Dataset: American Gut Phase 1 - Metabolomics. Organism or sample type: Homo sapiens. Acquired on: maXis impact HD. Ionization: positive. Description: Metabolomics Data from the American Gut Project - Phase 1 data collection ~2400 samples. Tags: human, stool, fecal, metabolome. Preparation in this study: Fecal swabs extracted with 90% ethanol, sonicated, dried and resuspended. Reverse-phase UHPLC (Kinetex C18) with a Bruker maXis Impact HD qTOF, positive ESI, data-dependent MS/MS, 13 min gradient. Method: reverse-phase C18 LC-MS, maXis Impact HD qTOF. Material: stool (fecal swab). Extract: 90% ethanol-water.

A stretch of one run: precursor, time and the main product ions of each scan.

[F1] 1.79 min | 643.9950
- HIGH, > 30 %: 641.008 602.025 599.417 581.999 518.003 481.977 247.936 168.002
- MID, 5–30 %: 640.931 446.115 393.972 353.954 291.937 244.983 171.971

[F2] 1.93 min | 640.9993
- HIGH, > 30 %: 640.999 602.023
- MID, 5–30 %: 623.412 606.044 565.101 562.015 560.947 528.873 517.999 507.168 479.961 420.780 398.942 355.212 331.943 329.952 262.969 240.880

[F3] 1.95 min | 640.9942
- HIGH, > 30 %: 633.006 613.486 603.049 602.024 592.085 568.722 548.106 530.789 528.113 508.967 499.356 476.947 475.941 467.982 446.174 428.891 263.948 260.040

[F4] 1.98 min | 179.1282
- HIGH, > 30 %: 179.128 165.963 132.969 120.049 119.046 108.967 92.057

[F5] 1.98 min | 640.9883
- HIGH, > 30 %: 623.041 607.128 602.041 596.831 591.755 582.011 519.520 515.740 494.385 491.795 467.811 370.901 369.036 359.149 268.926 255.006 233.009

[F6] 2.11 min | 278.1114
- HIGH, > 30 %: 276.109
- MID, 5–30 %: 207.052 163.016 160.885 129.068

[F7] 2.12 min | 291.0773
- HIGH, > 30 %: 289.089
- MID, 5–30 %: 291.081 275.101 251.078 233.064 231.078 169.040 145.016 131.088
- LOW, ≤ 5 %: 277.090 277.051 266.104 265.094 239.887 203.062 203.005 197.050 185.053

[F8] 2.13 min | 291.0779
- HIGH, > 30 %: 289.087
- MID, 5–30 %: 239.078 232.060 221.070 214.103 207.052 205.010 195.053 177.041 145.016
- LOW, ≤ 5 %: 282.924 272.089 265.099 234.070 231.082

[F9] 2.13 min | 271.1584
- HIGH, > 30 %: 253.128 207.120 103.037
- MID, 5–30 %: 254.132 235.116 147.065 134.089 133.084 131.069 121.084 89.059
- LOW, ≤ 5 %: 255.131 253.087 236.117 208.117 195.118 152.097 87.043

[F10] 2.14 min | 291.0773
- HIGH, > 30 %: 291.079 289.088
- MID, 5–30 %: 279.147 266.884 247.086 241.005 240.089 221.867 215.063 212.095 197.079 196.946 195.044 186.988 151.032 133.085 133.015 94.073

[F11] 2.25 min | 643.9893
- HIGH, > 30 %: 641.010 602.018
- MID, 5–30 %: 642.009 604.977 598.008 562.979 552.194 540.943 538.011 506.747 505.871 447.148 349.028 338.947 331.938 227.987 175.035 85.026

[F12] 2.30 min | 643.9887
- HIGH, > 30 %: 642.007 641.502 641.011 622.898 602.147 602.036 542.008 486.694 483.476 418.827 377.779 342.940 321.212 308.873 288.949 258.929 183.954 157.097

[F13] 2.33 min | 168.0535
- HIGH, > 30 %: 168.055 84.960
- MID, 5–30 %: 151.097 149.039 148.056 143.995 139.053 135.049 133.018 126.960 126.088 125.983

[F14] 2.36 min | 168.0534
- HIGH, > 30 %: 168.054
- MID, 5–30 %: 148.057 146.172 146.046 145.022 144.002 139.979 139.094 139.049 138.054 137.014 126.044 113.037 84.959
- LOW, ≤ 5 %: 155.047 136.941 126.951 125.985

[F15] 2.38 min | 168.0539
- HIGH, > 30 %: 168.054 139.052
- MID, 5–30 %: 163.027 151.023 149.961 143.993 126.043 124.094 120.984 84.958

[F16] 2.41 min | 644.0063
- HIGH, > 30 %: 644.016 602.025
- MID, 5–30 %: 640.993 615.729 582.024 562.775 561.165 540.645 539.974 517.980 497.999 453.107 420.743 379.126 331.954 284.071 254.930 173.131

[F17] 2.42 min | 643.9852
- HIGH, > 30 %: 641.510 641.278 641.002 633.979 602.021 582.003 542.005 518.000 504.910 465.491 462.804 443.052 414.809 290.985 286.996 268.923 235.949 149.096

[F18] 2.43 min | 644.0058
- HIGH, > 30 %: 644.013 641.003
- MID, 5–30 %: 640.917 604.044 602.026 510.756 500.011 411.976 395.019 376.720 332.993 331.953 263.953 248.993 246.909 214.865 213.158 203.984

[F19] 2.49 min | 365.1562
- HIGH, > 30 %: 365.158 363.161
- MID, 5–30 %: 305.157
- LOW, ≤ 5 %: 306.162

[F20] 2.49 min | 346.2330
- HIGH, > 30 %: 327.200 133.085 89.059
- MID, 5–30 %: 329.207 328.204 177.111
- LOW, ≤ 5 %: 344.228 283.178 265.161 239.150 221.139 178.115 134.089 90.062

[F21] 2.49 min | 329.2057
- HIGH, > 30 %: 327.202 177.110 133.085 89.059
- MID, 5–30 %: 283.175 178.118 134.088
- LOW, ≤ 5 %: 329.210 327.250 239.147 232.909 222.143 221.132 195.119 131.072 107.070 90.064 87.042

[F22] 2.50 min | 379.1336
- HIGH, > 30 %: 379.131 377.144
- MID, 5–30 %: 319.125 251.077 207.051
- LOW, ≤ 5 %: 363.139 361.424 356.940 321.204 317.085 296.990 277.093 225.058 224.946 189.038 161.010 134.973 118.999

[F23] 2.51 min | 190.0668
- HIGH, > 30 %: 190.066
- MID, 5–30 %: 181.033 167.048 163.058 162.061 161.064 161.003 155.048 148.055 135.049

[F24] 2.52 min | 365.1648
- HIGH, > 30 %: 363.162
- MID, 5–30 %: 305.156
- LOW, ≤ 5 %: 365.166 306.161

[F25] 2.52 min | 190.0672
- HIGH, > 30 %: 190.068
- MID, 5–30 %: 176.073 169.050 168.053 161.065 159.045 148.054 145.017 139.050 100.027 91.024
- LOW, ≤ 5 %: 167.977 146.042 129.070 128.062

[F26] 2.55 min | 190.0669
- HIGH, > 30 %: 190.068 161.067
- MID, 5–30 %: 168.046 167.974 166.975 161.045 149.967 148.951 146.061 139.051
- LOW, ≤ 5 %: 181.034 145.017

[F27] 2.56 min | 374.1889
- HIGH, > 30 %: 355.157 319.137 309.155 103.037
- MID, 5–30 %: 372.186 356.162 310.155 279.139 251.144 235.117 207.119 191.102 163.098 131.069 121.084 103.074 89.057 87.043

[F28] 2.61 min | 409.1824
- HIGH, > 30 %: 409.184 407.187
- LOW, ≤ 5 %: 407.229 403.949 375.851 362.922 361.923 348.108 341.230 322.863 301.134 275.110 235.095 230.880 149.020 131.974 112.841 87.045

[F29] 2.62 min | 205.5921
- HIGH, > 30 %: 183.079 177.023 161.063 139.051
- MID, 5–30 %: 163.024 151.093 139.016 136.949

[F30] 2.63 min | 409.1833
- HIGH, > 30 %: 407.189
- MID, 5–30 %: 409.189 349.182

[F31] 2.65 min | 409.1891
- HIGH, > 30 %: 407.189
- MID, 5–30 %: 349.182
- LOW, ≤ 5 %: 409.190

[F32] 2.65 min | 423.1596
- HIGH, > 30 %: 421.167
- MID, 5–30 %: 423.159 364.165 363.162

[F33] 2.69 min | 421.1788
- HIGH, > 30 %: 363.161
- MID, 5–30 %: 364.163 305.155
- LOW, ≤ 5 %: 365.167

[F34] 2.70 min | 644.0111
- HIGH, > 30 %: 644.010
- MID, 5–30 %: 641.242 641.010 640.328 627.252 616.008 602.938 569.700 535.944 448.509 435.934 345.001 291.940 290.918 290.009 169.028 156.010 99.044

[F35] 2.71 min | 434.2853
- HIGH, > 30 %: 432.281 415.253 133.085 89.059
- MID, 5–30 %: 416.257 221.136 177.111
- LOW, ≤ 5 %: 417.258 371.229 327.200 309.188 134.088

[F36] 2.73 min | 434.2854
- HIGH, > 30 %: 432.280 415.253 133.085 89.059
- MID, 5–30 %: 416.257 221.137 177.111
- LOW, ≤ 5 %: 434.283 417.258 371.225 327.201 283.173 265.163 134.089

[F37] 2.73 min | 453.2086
- HIGH, > 30 %: 453.210 451.214
- MID, 5–30 %: 393.214
- LOW, ≤ 5 %: 394.217

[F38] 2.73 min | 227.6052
- HIGH, > 30 %: 207.054 205.089 191.861 184.962 183.083 181.960 181.942 181.039 161.065 153.953 152.062 146.953 145.017 139.052 90.975
- MID, 5–30 %: 186.944 149.096

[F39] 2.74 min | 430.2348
- HIGH, > 30 %: 415.253 133.085 89.059
- MID, 5–30 %: 416.257 221.137 177.112 103.038
- LOW, ≤ 5 %: 430.234 371.226 327.201 191.090 147.063 131.069 87.042

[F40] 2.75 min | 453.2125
- HIGH, > 30 %: 451.214
- MID, 5–30 %: 453.216 393.208
- LOW, ≤ 5 %: 394.212

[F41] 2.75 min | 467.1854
- HIGH, > 30 %: 467.190 465.187
- MID, 5–30 %: 407.188 379.167 349.183 277.096 221.073 177.045 113.962
- LOW, ≤ 5 %: 462.039 408.179 335.146 279.090 259.083 250.955 247.079 233.066 145.020

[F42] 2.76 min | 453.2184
- HIGH, > 30 %: 451.215
- MID, 5–30 %: 393.209
- LOW, ≤ 5 %: 453.217

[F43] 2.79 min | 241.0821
- HIGH, > 30 %: 241.084 181.065
- MID, 5–30 %: 239.158 218.083 212.079 203.078 190.067 185.050 183.073 177.064 168.052 161.062 146.041 139.046 133.014 129.026 120.027 109.093

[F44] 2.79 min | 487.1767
- HIGH, > 30 %: 487.175 429.171
- LOW, ≤ 5 %: 431.188 430.232 411.151 384.873 342.129 297.121 281.073 276.969 266.155 236.966 198.931 197.013 192.037 177.056 174.092 115.072

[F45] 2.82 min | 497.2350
- HIGH, > 30 %: 497.237
- MID, 5–30 %: 495.239 204.121
- LOW, ≤ 5 %: 494.110 479.799 472.969 460.965 459.065 437.123 414.923 392.807 350.180 347.048 330.238 327.201 275.150 250.867 119.080

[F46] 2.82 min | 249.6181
- HIGH, > 30 %: 227.101 205.094
- MID, 5–30 %: 247.086 245.071 233.064 228.114 225.064 215.051 205.052 202.790 189.043 181.038 177.043 161.064 152.063 145.013 140.028 107.084

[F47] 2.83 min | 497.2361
- HIGH, > 30 %: 495.240
- MID, 5–30 %: 497.239 437.234
- LOW, ≤ 5 %: 438.239

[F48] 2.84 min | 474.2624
- HIGH, > 30 %: 459.280 177.111 133.085 89.059
- MID, 5–30 %: 460.282 283.171 235.118 221.139 147.065 134.089 103.038
- LOW, ≤ 5 %: 474.260 265.163 239.146 191.092 175.095 104.041 87.042

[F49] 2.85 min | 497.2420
- HIGH, > 30 %: 495.241
- MID, 5–30 %: 497.244 437.236
- LOW, ≤ 5 %: 438.238

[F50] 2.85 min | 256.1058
- HIGH, > 30 %: 256.106
- MID, 5–30 %: 251.073 233.063 227.102 207.052 205.095 189.040 183.080 181.056 161.064 159.047 152.057 146.041 139.051
- LOW, ≤ 5 %: 168.057 141.050 133.084 126.043

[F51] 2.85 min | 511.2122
- HIGH, > 30 %: 509.221
- MID, 5–30 %: 511.212 451.215 393.211
- LOW, ≤ 5 %: 452.216

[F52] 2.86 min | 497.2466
- HIGH, > 30 %: 495.241
- MID, 5–30 %: 497.246 437.236
- LOW, ≤ 5 %: 438.236

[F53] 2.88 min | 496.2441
- HIGH, > 30 %: 496.243 437.236
- MID, 5–30 %: 438.239

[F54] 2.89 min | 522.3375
- HIGH, > 30 %: 520.331 503.306 133.085 89.058
- MID, 5–30 %: 522.337 505.309 504.308 221.137 177.111 87.043
- LOW, ≤ 5 %: 459.282 309.191 265.163 178.114 175.097 134.087 131.069 90.063

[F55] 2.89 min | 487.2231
- HIGH, > 30 %: 147.063 103.038
- MID, 5–30 %: 473.258 441.238 279.141 235.116 191.090 177.111 163.095 147.101 133.086 119.068 89.059 87.043
- LOW, ≤ 5 %: 297.156 251.151 175.094 103.075

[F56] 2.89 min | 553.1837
- HIGH, > 30 %: 553.186
- MID, 5–30 %: 497.135 495.177 480.768 455.189 451.140 402.992 377.001 368.112 352.070 349.179 319.069 294.124 294.070 257.874 249.032 209.053 191.017

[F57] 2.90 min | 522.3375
- HIGH, > 30 %: 520.333 503.306 133.085 89.059
- MID, 5–30 %: 522.342 504.310 221.137 177.112
- LOW, ≤ 5 %: 505.310 459.279 353.215 309.187 265.163 134.088 90.063 87.044

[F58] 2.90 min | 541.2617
- HIGH, > 30 %: 541.259
- MID, 5–30 %: 539.266 481.266
- LOW, ≤ 5 %: 539.140 507.504 499.580 459.371 456.113 440.865 430.994 337.060 324.975 320.047 309.980 249.039 233.091 179.052 169.100

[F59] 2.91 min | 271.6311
- HIGH, > 30 %: 249.113 227.104 207.053 196.086 183.077 174.074
- MID, 5–30 %: 251.079 237.021 233.069 218.105 205.088 189.047 163.027 161.065 154.024 145.017 139.048 133.065

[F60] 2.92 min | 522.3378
- HIGH, > 30 %: 520.333 503.306 133.085 89.059
- MID, 5–30 %: 504.309 221.137 177.111
- LOW, ≤ 5 %: 522.337 505.311 459.280 415.254 309.189 265.163 134.088 90.063 87.043

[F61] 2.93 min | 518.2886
- HIGH, > 30 %: 503.307 177.112 133.085 103.038 89.059
- MID, 5–30 %: 518.287 504.310 265.163 235.117 221.137 191.091 175.098 147.065 131.069 87.043
- LOW, ≤ 5 %: 309.190 279.140 207.122

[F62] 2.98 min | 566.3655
- HIGH, > 30 %: 564.358 547.333 133.085 89.059
- MID, 5–30 %: 566.364 548.336 177.111
- LOW, ≤ 5 %: 549.341 309.190 265.166 221.138 87.043

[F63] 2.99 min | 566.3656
- HIGH, > 30 %: 564.358 547.332 133.085 89.059
- MID, 5–30 %: 566.367 548.335 177.111
- LOW, ≤ 5 %: 549.340 353.216 265.165 221.136 134.089 131.069 87.043

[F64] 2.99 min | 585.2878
- HIGH, > 30 %: 583.293
- MID, 5–30 %: 585.290 525.289
- LOW, ≤ 5 %: 526.291

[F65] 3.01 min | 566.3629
- HIGH, > 30 %: 564.359 547.332 133.085 89.059
- MID, 5–30 %: 566.359 548.335 177.110
- LOW, ≤ 5 %: 549.341 503.306 265.161 221.137 134.088 90.061 87.043

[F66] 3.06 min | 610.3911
- HIGH, > 30 %: 608.385 591.359 133.085 89.059
- MID, 5–30 %: 610.388 592.361 177.111
- LOW, ≤ 5 %: 593.363 265.165 221.136 134.088 131.069 87.043

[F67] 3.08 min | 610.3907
- HIGH, > 30 %: 608.385 591.359 133.085 89.058
- MID, 5–30 %: 610.392 592.364 177.111
- LOW, ≤ 5 %: 593.365 353.214 221.136 134.089 87.042

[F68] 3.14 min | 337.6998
- HIGH, > 30 %: 251.076 233.069 210.116 177.113 166.090 144.075 133.086 89.058
- MID, 5–30 %: 329.686 315.156 281.992 281.090 232.129 218.101 207.051 189.043 188.105 163.022

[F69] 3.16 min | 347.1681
- HIGH, > 30 %: 347.166
- LOW, ≤ 5 %: 344.662 344.157 315.086 269.135 237.063 235.120 226.074 225.084 223.076 209.055 205.009 189.065 170.957 149.072 148.038 133.085 124.081

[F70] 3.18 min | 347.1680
- HIGH, > 30 %: 347.168
- MID, 5–30 %: 345.157 221.140 177.111 155.097 134.089 133.087 89.059
- LOW, ≤ 5 %: 340.196 336.682 230.127 190.110 151.068 146.093 126.087 125.081 124.087 102.071

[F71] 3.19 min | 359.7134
- HIGH, > 30 %: 351.199 166.088 133.085 89.059
- MID, 5–30 %: 340.707 337.159 283.176 276.157 254.144 251.079 240.108 232.129 210.117 188.106 155.098 144.077 134.091 102.068

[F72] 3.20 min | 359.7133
- HIGH, > 30 %: 351.197 232.129 188.103 177.111 166.088 144.076 133.085 89.058
- MID, 5–30 %: 351.700 340.707 287.144 283.167 277.096 251.074 240.112 218.101 210.114 131.069

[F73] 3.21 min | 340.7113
- HIGH, > 30 %: 177.110 155.098 133.085 102.067 89.059 80.054
- MID, 5–30 %: 243.152 221.138 199.118 178.117 175.092 146.099 134.091 124.079 90.061
- LOW, ≤ 5 %: 318.940 296.182 258.108

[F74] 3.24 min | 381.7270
- HIGH, > 30 %: 373.213 177.110 166.091 155.097 144.077 133.085 89.059
- MID, 5–30 %: 380.146 371.249 363.726 362.734 351.209 265.163 251.080 232.124 210.110 188.104 102.065
